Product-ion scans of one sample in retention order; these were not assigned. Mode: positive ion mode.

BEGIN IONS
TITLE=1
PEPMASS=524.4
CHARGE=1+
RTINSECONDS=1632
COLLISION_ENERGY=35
507.6 23
506.4 100
504.4 4
383.2 2
341.3 1
258.2 1
255.2 1
243.3 2
185.2 1
184.1 50
166.2 1
END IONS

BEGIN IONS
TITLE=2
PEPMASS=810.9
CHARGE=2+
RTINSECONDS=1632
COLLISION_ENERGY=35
1223.6 2
1222.6 6
1221.6 12
1166.5 4
1165.6 12
1164.6 22
1067.6 3
1066.5 5
1065.5 8
995.5 2
994.5 5
793.6 9
789.2 5
788.2 13
737.5 21
736.6 100
727.8 5
723.6 6
722.6 15
681.1 12
680.1 55
671.2 2
666.9 4
666.1 19
538.3 3
439.2 2
421.2 2
308.3 3
END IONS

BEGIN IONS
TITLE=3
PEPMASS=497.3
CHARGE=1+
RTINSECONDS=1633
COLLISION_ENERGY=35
480.5 4
479.4 26
478.4 100
185.2 3
184.1 41
END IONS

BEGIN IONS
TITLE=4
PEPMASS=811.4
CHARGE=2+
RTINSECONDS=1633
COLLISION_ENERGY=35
1222.6 7
1221.6 11
1166.6 5
1165.6 13
1164.6 20
1066.6 5
1065.6 9
994.5 6
794.7 3
793.6 10
792.9 4
788.5 13
787.8 6
779.9 2
737.6 21
736.6 100
728.2 3
727.5 5
724.0 2
723.0 9
722.4 7
682.0 2
681.0 14
680.1 66
667.0 4
666.0 18
538.4 2
308.2 2
END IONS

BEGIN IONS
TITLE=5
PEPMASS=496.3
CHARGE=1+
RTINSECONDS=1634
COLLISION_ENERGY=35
479.5 21
478.4 100
185.2 2
184.2 46
END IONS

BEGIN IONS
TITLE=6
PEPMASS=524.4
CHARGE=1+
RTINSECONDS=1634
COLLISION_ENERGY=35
507.6 22
506.5 100
504.4 7
258.2 1
255.3 1
185.2 2
184.1 45
END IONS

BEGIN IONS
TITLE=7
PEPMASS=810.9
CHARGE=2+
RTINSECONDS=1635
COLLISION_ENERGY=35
1222.6 5
1221.6 9
1166.6 3
1165.6 13
1164.6 18
1066.5 6
1065.6 9
995.5 4
994.5 6
794.3 2
793.6 7
792.9 5
788.6 12
787.9 9
780.4 2
737.6 18
736.6 100
728.2 3
727.5 2
722.6 15
681.0 15
680.1 61
679.5 4
667.1 4
666.2 19
657.4 2
538.5 2
308.3 3
END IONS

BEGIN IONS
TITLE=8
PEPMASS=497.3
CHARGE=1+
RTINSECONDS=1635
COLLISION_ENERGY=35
480.5 2
479.4 24
478.4 100
185.1 2
184.2 40
END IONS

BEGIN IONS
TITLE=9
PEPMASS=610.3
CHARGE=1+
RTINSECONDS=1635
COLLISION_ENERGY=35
593.2 2
592.3 3
591.2 2
578.4 7
577.3 22
450.4 2
449.3 24
448.3 92
437.3 2
436.2 14
413.4 2
399.3 3
398.3 24
397.2 100
395.2 4
380.3 2
369.3 3
368.4 11
367.5 1
366.3 5
365.3 14
348.3 1
336.3 2
236.2 10
224.3 2
195.2 13
192.1 2
174.1 3
END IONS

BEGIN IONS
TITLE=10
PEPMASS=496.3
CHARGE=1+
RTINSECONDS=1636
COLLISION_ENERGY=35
479.5 28
478.4 100
258.1 1
185.2 2
184.1 42
END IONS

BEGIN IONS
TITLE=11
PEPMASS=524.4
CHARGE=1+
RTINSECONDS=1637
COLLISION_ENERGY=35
507.5 28
506.4 100
504.5 5
185.1 2
184.1 51
END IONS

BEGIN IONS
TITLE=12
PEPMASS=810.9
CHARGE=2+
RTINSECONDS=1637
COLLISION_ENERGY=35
1223.7 2
1222.6 5
1221.6 7
1166.7 5
1165.6 10
1164.6 20
1066.8 5
1065.5 9
995.6 3
994.4 5
794.1 2
793.3 9
788.6 10
787.8 9
737.6 16
736.6 100
727.7 5
724.2 2
723.5 3
722.7 15
681.9 2
681.0 11
680.1 58
671.1 2
667.2 3
666.2 20
538.2 3
439.2 2
END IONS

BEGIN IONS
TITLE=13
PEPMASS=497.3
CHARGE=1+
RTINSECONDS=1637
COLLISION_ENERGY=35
480.4 4
479.4 27
478.4 100
185.2 2
184.1 44
END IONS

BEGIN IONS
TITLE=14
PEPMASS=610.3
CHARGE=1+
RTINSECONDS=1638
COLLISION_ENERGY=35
592.4 3
591.4 4
578.3 7
577.4 29
450.3 4
449.3 26
448.3 98
437.3 4
436.2 16
434.3 3
404.1 3
399.3 4
398.3 26
397.3 100
396.4 8
395.3 4
380.4 4
369.3 3
368.2 11
366.4 6
365.4 11
336.3 2
236.1 13
224.2 3
196.1 2
195.1 16
192.2 2
174.2 3
END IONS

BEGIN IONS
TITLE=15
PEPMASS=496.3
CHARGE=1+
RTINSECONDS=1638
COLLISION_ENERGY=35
479.5 24
478.4 100
185.2 3
184.1 46
END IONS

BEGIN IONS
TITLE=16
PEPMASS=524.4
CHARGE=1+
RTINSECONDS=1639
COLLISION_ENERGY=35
507.4 21
506.4 100
504.5 7
472.4 1
185.2 2
184.2 50
END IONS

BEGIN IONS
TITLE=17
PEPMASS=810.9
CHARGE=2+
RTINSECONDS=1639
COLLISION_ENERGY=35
1222.6 8
1221.6 8
1166.6 4
1165.6 11
1164.6 19
1066.6 4
1065.6 8
995.6 3
994.5 4
794.6 2
793.7 7
792.8 4
789.1 2
788.1 19
780.5 2
737.6 22
736.7 100
728.5 2
727.7 4
723.6 3
722.7 14
681.5 3
680.6 36
679.8 34
666.6 11
665.9 8
538.2 4
308.3 2
END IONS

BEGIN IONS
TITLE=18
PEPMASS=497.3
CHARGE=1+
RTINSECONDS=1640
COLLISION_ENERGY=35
480.4 4
479.4 26
478.4 100
185.2 3
184.1 45
END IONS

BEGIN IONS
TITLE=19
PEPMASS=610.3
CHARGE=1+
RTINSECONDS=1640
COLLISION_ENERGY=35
592.4 3
591.4 3
579.3 3
578.4 10
577.4 22
450.4 4
449.3 24
448.3 100
437.2 3
436.2 12
434.2 3
413.1 3
404.4 3
399.3 3
398.3 22
397.3 87
396.5 7
395.4 3
369.2 2
368.3 7
366.4 5
365.3 11
348.3 2
336.1 2
236.3 9
224.1 3
195.1 15
174.2 3
END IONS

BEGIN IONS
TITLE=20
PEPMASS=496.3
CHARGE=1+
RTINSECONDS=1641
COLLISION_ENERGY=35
479.4 21
478.4 100
258.2 1
185.2 3
184.1 38
END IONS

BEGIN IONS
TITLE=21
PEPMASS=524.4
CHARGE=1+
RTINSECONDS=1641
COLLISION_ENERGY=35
507.4 27
506.4 100
504.5 3
472.4 1
383.4 1
185.2 3
184.1 50
END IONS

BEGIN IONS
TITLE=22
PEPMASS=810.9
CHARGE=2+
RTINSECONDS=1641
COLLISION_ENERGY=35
1222.6 9
1221.6 9
1166.8 5
1165.7 19
1164.6 31
1066.6 9
1065.6 15
995.5 5
994.5 9
794.0 7
793.2 17
789.2 3
788.2 25
738.0 7
737.1 91
736.3 100
727.8 9
723.5 4
722.6 22
681.7 6
680.9 8
680.1 89
671.2 6
666.6 11
665.8 16
609.5 4
538.4 4
456.2 3
END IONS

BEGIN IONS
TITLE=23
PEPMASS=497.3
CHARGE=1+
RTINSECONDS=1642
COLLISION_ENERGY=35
480.5 5
479.4 24
478.4 100
185.2 3
184.2 36
END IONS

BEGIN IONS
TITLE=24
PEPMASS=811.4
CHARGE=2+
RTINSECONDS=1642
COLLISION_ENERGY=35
1223.7 3
1222.7 5
1221.6 10
1166.6 5
1165.6 10
1164.6 23
1066.5 6
1065.5 10
995.6 2
994.6 4
793.9 5
793.2 8
789.0 6
788.1 18
737.6 23
736.7 100
727.7 6
723.6 3
722.7 16
681.7 4
680.6 34
679.9 37
671.1 2
667.0 3
666.2 17
538.4 2
456.4 2
308.3 3
END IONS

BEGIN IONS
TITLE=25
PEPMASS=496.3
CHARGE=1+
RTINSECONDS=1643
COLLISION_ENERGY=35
479.4 27
478.4 100
185.1 2
184.1 43
END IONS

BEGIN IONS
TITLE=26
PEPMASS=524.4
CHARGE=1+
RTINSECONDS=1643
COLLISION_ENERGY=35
507.4 20
506.5 100
504.4 6
472.3 2
185.1 2
184.2 45
END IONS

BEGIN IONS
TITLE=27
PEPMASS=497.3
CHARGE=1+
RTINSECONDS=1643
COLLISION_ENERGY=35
480.4 4
479.4 24
478.4 100
185.2 3
184.1 39
END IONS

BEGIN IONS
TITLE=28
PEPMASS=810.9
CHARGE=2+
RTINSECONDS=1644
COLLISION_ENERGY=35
1359.0 3
1223.7 3
1222.7 6
1221.6 10
1166.7 4
1165.6 11
1164.6 15
1066.6 5
1065.6 9
994.5 3
794.1 5
793.3 9
789.0 4
788.2 17
737.6 21
736.6 100
728.7 2
727.5 5
722.6 10
714.3 3
681.4 4
680.6 33
679.8 31
666.6 9
665.9 10
538.4 3
439.2 2
308.3 2
END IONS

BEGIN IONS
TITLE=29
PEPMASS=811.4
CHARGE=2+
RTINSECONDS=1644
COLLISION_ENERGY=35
1222.7 6
1221.6 7
1166.7 3
1165.6 12
1164.6 21
1067.6 3
1066.6 3
1065.5 8
995.5 3
994.5 5
794.6 3
793.7 7
792.8 5
788.7 13
787.9 9
737.6 20
736.6 100
736.0 4
728.6 3
727.7 4
723.6 3
722.6 17
681.2 12
680.1 58
666.1 18
456.2 2
439.1 3
308.3 3
END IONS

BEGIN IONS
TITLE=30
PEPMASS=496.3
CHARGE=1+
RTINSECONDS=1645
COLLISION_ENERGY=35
479.5 25
478.4 100
185.1 1
184.1 46
END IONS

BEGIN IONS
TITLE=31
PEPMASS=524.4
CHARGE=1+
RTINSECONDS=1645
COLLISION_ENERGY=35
507.5 24
506.4 100
504.5 4
472.6 1
185.2 4
184.1 53
END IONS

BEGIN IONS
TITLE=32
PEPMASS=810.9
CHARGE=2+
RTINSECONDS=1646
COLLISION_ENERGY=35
1223.6 4
1222.6 10
1221.7 17
1166.6 7
1165.6 20
1164.6 30
1066.5 8
1065.5 14
994.5 7
794.0 8
793.2 13
789.1 11
788.1 31
780.6 4
737.9 6
737.1 93
736.3 83
728.6 4
727.8 10
723.2 14
722.4 20
681.1 19
680.1 100
671.7 4
667.0 6
666.1 28
658.1 3
308.3 5
END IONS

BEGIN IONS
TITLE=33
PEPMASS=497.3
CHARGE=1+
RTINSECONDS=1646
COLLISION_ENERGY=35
480.4 5
479.4 22
478.4 100
185.3 2
184.1 40
END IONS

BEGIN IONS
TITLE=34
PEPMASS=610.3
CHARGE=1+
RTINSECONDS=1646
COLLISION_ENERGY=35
593.4 2
592.4 3
591.4 2
579.3 3
578.3 7
577.3 25
560.5 2
450.2 5
449.3 27
448.2 100
437.3 2
436.3 12
434.4 2
413.3 3
399.4 4
398.3 26
397.3 96
396.4 7
395.3 4
380.3 2
369.2 3
368.2 14
366.3 6
365.3 12
236.2 9
196.2 2
195.1 16
174.2 3
END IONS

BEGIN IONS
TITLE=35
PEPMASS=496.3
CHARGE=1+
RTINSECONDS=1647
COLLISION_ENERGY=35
479.5 24
478.4 100
185.1 2
184.1 41
END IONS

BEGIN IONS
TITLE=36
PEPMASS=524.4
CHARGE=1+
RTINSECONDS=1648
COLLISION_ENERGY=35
507.4 24
506.4 100
504.4 6
185.2 2
184.1 48
END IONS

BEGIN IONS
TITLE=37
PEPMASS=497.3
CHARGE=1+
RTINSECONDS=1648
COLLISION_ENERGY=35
480.5 4
479.4 26
478.4 100
185.2 2
184.2 45
END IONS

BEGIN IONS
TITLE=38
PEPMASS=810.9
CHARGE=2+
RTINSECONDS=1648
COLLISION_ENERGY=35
1222.7 4
1221.6 8
1166.8 2
1165.7 12
1164.6 15
1067.6 2
1066.5 4
1065.5 8
995.6 2
994.4 3
794.5 3
793.6 6
792.8 3
789.1 2
788.2 16
737.7 14
736.7 100
727.8 4
723.5 5
722.6 15
681.6 2
680.6 30
679.8 34
667.0 2
666.1 17
657.6 2
538.3 2
308.3 3
END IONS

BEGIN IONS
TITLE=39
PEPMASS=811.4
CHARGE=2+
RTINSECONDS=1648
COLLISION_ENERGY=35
1223.8 5
1222.6 10
1221.6 12
1166.5 7
1165.6 16
1164.6 30
1066.5 7
1065.5 10
995.4 3
994.5 7
794.1 6
793.0 10
788.6 20
787.9 12
780.2 4
738.5 3
737.2 100
736.4 85
727.8 7
723.5 6
722.6 25
681.9 3
681.0 19
680.1 82
667.1 9
666.2 26
456.2 3
308.3 4
END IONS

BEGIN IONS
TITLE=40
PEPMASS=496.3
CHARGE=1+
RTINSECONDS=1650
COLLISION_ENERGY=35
479.4 22
478.4 100
185.1 3
184.1 38
END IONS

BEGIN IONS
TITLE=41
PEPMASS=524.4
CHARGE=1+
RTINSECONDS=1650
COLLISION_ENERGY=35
507.5 23
506.4 100
504.5 4
185.1 3
184.2 52
END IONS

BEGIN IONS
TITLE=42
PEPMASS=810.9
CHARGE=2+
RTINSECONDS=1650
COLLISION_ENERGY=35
1222.5 5
1221.5 8
1166.6 4
1165.6 11
1164.6 18
1066.5 5
1065.6 8
995.5 3
994.5 6
794.4 2
793.7 6
792.7 3
788.6 9
788.0 13
737.6 18
736.6 100
728.5 3
727.8 6
723.5 4
722.7 12
681.6 2
680.6 33
679.9 38
666.6 11
665.9 13
538.2 2
456.4 2
308.3 4
END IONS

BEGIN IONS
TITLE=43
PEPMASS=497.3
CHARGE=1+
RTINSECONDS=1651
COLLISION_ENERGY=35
480.5 4
479.4 25
478.4 100
184.1 40
END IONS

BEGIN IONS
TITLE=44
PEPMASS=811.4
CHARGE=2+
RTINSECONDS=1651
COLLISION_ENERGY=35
1223.7 2
1222.8 5
1221.7 8
1166.5 3
1165.6 12
1164.5 17
1136.6 2
1066.6 4
1065.6 8
995.5 2
994.4 4
793.7 4
792.9 3
789.1 2
788.1 16
737.6 25
736.7 100
728.7 3
727.7 4
722.6 14
681.7 3
680.5 27
679.9 34
672.1 3
666.6 8
665.9 13
456.3 2
308.2 3
END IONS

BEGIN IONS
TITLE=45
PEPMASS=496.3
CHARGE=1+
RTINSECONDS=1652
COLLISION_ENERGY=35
479.4 24
478.4 100
419.4 1
185.2 2
184.1 45
END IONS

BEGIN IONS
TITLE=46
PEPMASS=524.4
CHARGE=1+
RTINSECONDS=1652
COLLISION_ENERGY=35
507.5 21
506.5 100
504.5 3
185.1 3
184.1 50
END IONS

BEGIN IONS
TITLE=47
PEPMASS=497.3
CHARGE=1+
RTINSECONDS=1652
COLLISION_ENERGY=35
480.5 3
479.4 22
478.4 100
185.2 3
184.1 39
END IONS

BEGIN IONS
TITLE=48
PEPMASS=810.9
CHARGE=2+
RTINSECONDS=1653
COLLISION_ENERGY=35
1223.6 4
1222.6 7
1221.6 17
1166.7 6
1165.6 15
1164.6 36
1136.8 4
1066.6 6
1065.6 16
995.5 6
994.5 6
794.4 6
793.5 12
788.5 18
787.8 18
737.2 96
736.4 100
728.1 7
727.4 3
723.5 7
722.6 18
681.0 19
680.1 96
671.1 3
666.6 17
665.9 13
456.3 4
308.2 4
END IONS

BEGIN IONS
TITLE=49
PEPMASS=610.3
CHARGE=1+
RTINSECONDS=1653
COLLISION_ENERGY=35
593.4 2
592.3 4
591.3 2
578.4 9
577.3 24
450.2 5
449.2 23
448.3 94
437.2 3
436.2 11
435.3 2
434.3 3
399.3 3
398.3 26
397.3 100
396.4 4
395.4 3
381.4 2
368.3 11
366.2 4
365.2 15
348.3 3
336.4 2
236.2 7
224.2 3
195.0 15
192.2 2
174.2 4
END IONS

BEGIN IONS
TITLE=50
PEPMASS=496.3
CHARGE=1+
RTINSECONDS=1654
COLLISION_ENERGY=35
479.5 22
478.4 100
258.1 1
185.1 2
184.1 44
END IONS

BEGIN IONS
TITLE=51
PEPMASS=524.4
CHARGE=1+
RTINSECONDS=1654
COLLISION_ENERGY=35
507.4 25
506.4 100
504.5 3
258.3 1
185.2 3
184.1 46
END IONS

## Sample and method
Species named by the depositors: Solanum melongena
MS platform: LTQ-FT (Thermo Fisher Scientific)
This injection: cultivar: Senryounigou; organism: Solanum melongena; tissue: fruit
Title: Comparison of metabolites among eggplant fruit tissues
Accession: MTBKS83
